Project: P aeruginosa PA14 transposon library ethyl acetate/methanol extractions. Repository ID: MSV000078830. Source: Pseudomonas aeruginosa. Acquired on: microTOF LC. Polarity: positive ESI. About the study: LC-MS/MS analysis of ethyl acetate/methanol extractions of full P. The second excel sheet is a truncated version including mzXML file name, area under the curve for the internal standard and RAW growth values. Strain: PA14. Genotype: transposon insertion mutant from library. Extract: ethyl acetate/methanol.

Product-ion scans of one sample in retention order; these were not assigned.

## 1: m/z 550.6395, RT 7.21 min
98.9833 ... 365; 213.1252 ... 351; 221.1175 ... 351; 249.1766 ... 527; 298.3473 ... 999; 314.2076 ... 729; 343.7621 ... 378; 371.1859 ... 324; 510.0167 ... 392; 547.3391 ... 446

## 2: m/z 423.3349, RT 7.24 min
210.0616 ... 82; 253.1469 ... 93; 349.6612 ... 79; 366.2540 ... 96; 391.2640 ... 295; 403.0978 ... 86; 407.2953 ... 999; 408.3031 ... 261; 409.2825 ... 100; 421.3341 ... 100

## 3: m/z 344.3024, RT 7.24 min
174.1182 ... 58; 190.1541 ... 63; 199.0812 ... 63; 202.1190 ... 69; 213.1255 ... 60; 241.2521 ... 58; 244.1765 ... 73; 328.2617 ... 999; 330.2718 ... 147; 342.2785 ... 73

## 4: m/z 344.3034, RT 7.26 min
111.9783 ... 70; 176.1147 ... 70; 230.1565 ... 89; 240.2342 ... 124; 258.1857 ... 108; 314.2446 ... 70; 328.2656 ... 999; 329.2734 ... 481; 330.2775 ... 97; 341.2982 ... 139

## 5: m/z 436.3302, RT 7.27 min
149.1355 ... 339; 201.1467 ... 226; 287.1804 ... 226; 380.2591 ... 999; 381.2686 ... 236; 382.2725 ... 236; 383.3575 ... 236; 400.3907 ... 255; 406.2663 ... 339; 421.3062 ... 358

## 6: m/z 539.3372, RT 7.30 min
218.1245 ... 47; 385.1447 ... 46; 441.2116 ... 122; 442.2225 ... 46; 497.2793 ... 999; 498.2935 ... 157; 499.2890 ... 82; 515.2843 ... 83; 537.4084 ... 70; 539.3367 ... 82

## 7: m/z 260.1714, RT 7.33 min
104.0501 ... 110; 130.0630 ... 77; 146.0610 ... 221; 147.0683 ... 95; 175.0640 ... 999; 176.0720 ... 134; 186.0857 ... 95; 187.0643 ... 85; 188.0682 ... 139; 200.0810 ... 80

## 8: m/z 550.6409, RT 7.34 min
86.0971 ... 451; 123.1217 ... 705; 177.1138 ... 607; 216.1045 ... 509; 298.3538 ... 901; 392.1803 ... 999; 473.3890 ... 529; 497.2870 ... 784; 508.3927 ... 686; 547.3477 ... 529

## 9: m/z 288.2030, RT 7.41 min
151.1116 ... 126; 155.0785 ... 106; 175.0659 ... 232; 186.0553 ... 339; 188.0724 ... 183; 201.0838 ... 120; 202.1008 ... 131; 241.1742 ... 101; 286.1842 ... 573; 288.2007 ... 999

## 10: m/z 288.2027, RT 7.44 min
145.0538 ... 81; 150.1100 ... 74; 174.0566 ... 103; 175.0643 ... 387; 176.0665 ... 86; 186.0553 ... 217; 187.0559 ... 76; 188.0813 ... 148; 286.1882 ... 425; 288.1987 ... 999

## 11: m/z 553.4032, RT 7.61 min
111.1163 ... 24; 123.1075 ... 26; 263.2050 ... 77; 264.2079 ... 37; 298.3456 ... 81; 313.1813 ... 999; 314.1828 ... 130; 315.1906 ... 106; 550.6284 ... 301; 551.6309 ... 62

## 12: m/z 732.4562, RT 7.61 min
241.1504 ... 107; 258.1478 ... 224; 338.1227 ... 105; 426.1806 ... 179; 470.2083 ... 189; 508.2606 ... 81; 526.2703 ... 999; 527.2762 ... 207; 528.2822 ... 86; 676.3745 ... 236

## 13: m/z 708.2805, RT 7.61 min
317.0361 ... 76; 333.0594 ... 70; 433.1241 ... 81; 651.2119 ... 80; 653.2015 ... 64; 667.2330 ... 999; 668.2396 ... 238; 669.2300 ... 338; 670.2357 ... 114; 685.2450 ... 83

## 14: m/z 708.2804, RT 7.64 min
317.0352 ... 174; 333.0456 ... 133; 383.0823 ... 174; 436.1260 ... 99; 651.2081 ... 210; 652.2049 ... 114; 667.2374 ... 999; 668.2429 ... 365; 669.2332 ... 369; 670.2242 ... 191

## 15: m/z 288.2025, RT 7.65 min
162.0524 ... 93; 174.0733 ... 75; 175.0671 ... 145; 176.0693 ... 90; 185.0821 ... 78; 186.0558 ... 478; 188.0804 ... 93; 272.1410 ... 103; 286.1814 ... 506; 288.1985 ... 999

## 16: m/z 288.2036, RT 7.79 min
132.0553 ... 188; 146.0997 ... 188; 147.0644 ... 210; 159.0562 ... 218; 178.0655 ... 270; 186.0614 ... 601; 188.0741 ... 375; 201.0833 ... 360; 202.0788 ... 270; 286.1820 ... 999

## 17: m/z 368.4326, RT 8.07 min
149.1350 ... 999; 284.2970 ... 685; 365.2788 ... 999

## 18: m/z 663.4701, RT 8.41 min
383.1435 ... 297; 384.1392 ... 138; 439.1995 ... 464; 495.2620 ... 720; 496.2687 ... 203; 551.3224 ... 999; 552.3289 ... 174; 553.3328 ... 122; 607.3875 ... 330; 608.3837 ... 90

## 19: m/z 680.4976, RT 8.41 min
383.1384 ... 236; 439.1979 ... 450; 440.1939 ... 194; 495.2623 ... 999; 496.2630 ... 342; 551.3215 ... 857; 552.3362 ... 382; 607.3861 ... 885; 608.3930 ... 234; 663.4612 ... 194

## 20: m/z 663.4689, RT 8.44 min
327.0771 ... 137; 383.1427 ... 438; 384.1459 ... 88; 439.2018 ... 474; 440.2079 ... 193; 495.2661 ... 999; 496.2694 ... 217; 551.3250 ... 825; 552.3324 ... 302; 607.3932 ... 329

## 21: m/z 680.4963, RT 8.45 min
383.1415 ... 169; 439.2033 ... 696; 495.2638 ... 999; 496.2666 ... 368; 551.3270 ... 827; 552.3350 ... 239; 607.3852 ... 607; 608.3948 ... 215; 609.3826 ... 159; 663.4582 ... 331

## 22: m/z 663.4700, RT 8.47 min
327.0731 ... 123; 383.1392 ... 412; 439.2040 ... 836; 440.2038 ... 255; 495.2636 ... 999; 496.2694 ... 264; 551.3237 ... 910; 552.3342 ... 180; 607.3919 ... 431; 608.3920 ... 157

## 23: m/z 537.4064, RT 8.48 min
300.1872 ... 999; 534.3675 ... 685; 535.4437 ... 913

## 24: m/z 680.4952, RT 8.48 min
383.1417 ... 130; 439.2015 ... 522; 440.2058 ... 188; 495.2637 ... 999; 496.2677 ... 272; 551.3255 ... 923; 552.3304 ... 200; 607.3889 ... 614; 608.3879 ... 316; 663.4541 ... 177

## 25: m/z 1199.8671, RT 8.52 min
537.3943 ... 999; 538.3975 ... 226; 539.3971 ... 64; 540.3951 ... 18; 664.4437 ... 13; 685.4354 ... 121; 686.4399 ... 49

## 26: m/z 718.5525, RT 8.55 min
83.0899 ... 113; 113.0937 ... 128; 239.2567 ... 94; 308.2935 ... 107; 311.2542 ... 100; 575.5092 ... 457; 576.5080 ... 247; 577.5144 ... 999; 578.5303 ... 344; 579.5284 ... 104

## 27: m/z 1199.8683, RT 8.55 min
537.3970 ... 999; 538.4000 ... 265; 539.3943 ... 66; 540.3917 ... 15; 663.4495 ... 13; 664.4602 ... 10; 685.4391 ... 119; 686.4398 ... 50

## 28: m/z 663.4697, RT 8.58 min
307.1101 ... 93; 383.1425 ... 430; 439.2039 ... 671; 440.2051 ... 145; 495.2650 ... 999; 496.2716 ... 292; 551.3276 ... 987; 552.3290 ... 340; 607.3907 ... 363; 608.3912 ... 156

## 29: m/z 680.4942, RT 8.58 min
383.1387 ... 243; 384.1474 ... 209; 439.2033 ... 576; 440.2052 ... 343; 495.2686 ... 999; 496.2687 ... 347; 551.3325 ... 756; 552.3338 ... 187; 607.3946 ... 552; 608.3898 ... 211

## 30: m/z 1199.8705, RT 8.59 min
537.3976 ... 999; 538.4007 ... 230; 539.3997 ... 81; 540.4008 ... 20; 685.4394 ... 115; 686.4404 ... 44; 687.4515 ... 10

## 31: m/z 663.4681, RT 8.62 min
383.1407 ... 258; 439.2025 ... 467; 440.2049 ... 167; 495.2612 ... 999; 496.2667 ... 409; 497.2654 ... 109; 551.3256 ... 767; 552.3325 ... 228; 607.3890 ... 271; 608.3915 ... 137

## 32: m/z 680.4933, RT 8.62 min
383.1302 ... 450; 439.1984 ... 370; 440.2109 ... 251; 495.2612 ... 999; 496.2640 ... 580; 551.3231 ... 705; 552.3238 ... 290; 607.3898 ... 674; 608.3953 ... 367; 663.4650 ... 189

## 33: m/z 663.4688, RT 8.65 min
327.0817 ... 71; 383.1394 ... 238; 439.2038 ... 539; 440.2056 ... 196; 495.2651 ... 999; 496.2652 ... 428; 551.3271 ... 998; 552.3318 ... 365; 607.3912 ... 315; 608.3994 ... 105

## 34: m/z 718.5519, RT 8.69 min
97.1092 ... 120; 265.2528 ... 187; 280.2729 ... 134; 308.2923 ... 134; 313.2746 ... 230; 575.5047 ... 999; 576.5204 ... 508; 577.5190 ... 801; 578.5247 ... 508; 580.5468 ... 120

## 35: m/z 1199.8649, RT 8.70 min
537.3956 ... 999; 538.3994 ... 254; 539.3934 ... 63; 540.3906 ... 17; 551.3246 ... 11; 663.4401 ... 13; 685.4377 ... 132; 686.4421 ... 56; 687.4450 ... 19

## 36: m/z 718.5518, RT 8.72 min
237.2229 ... 171; 265.2566 ... 99; 313.2943 ... 96; 339.2895 ... 186; 459.6765 ... 105; 575.4971 ... 436; 576.5049 ... 320; 577.5233 ... 999; 578.5217 ... 244; 578.7355 ... 99
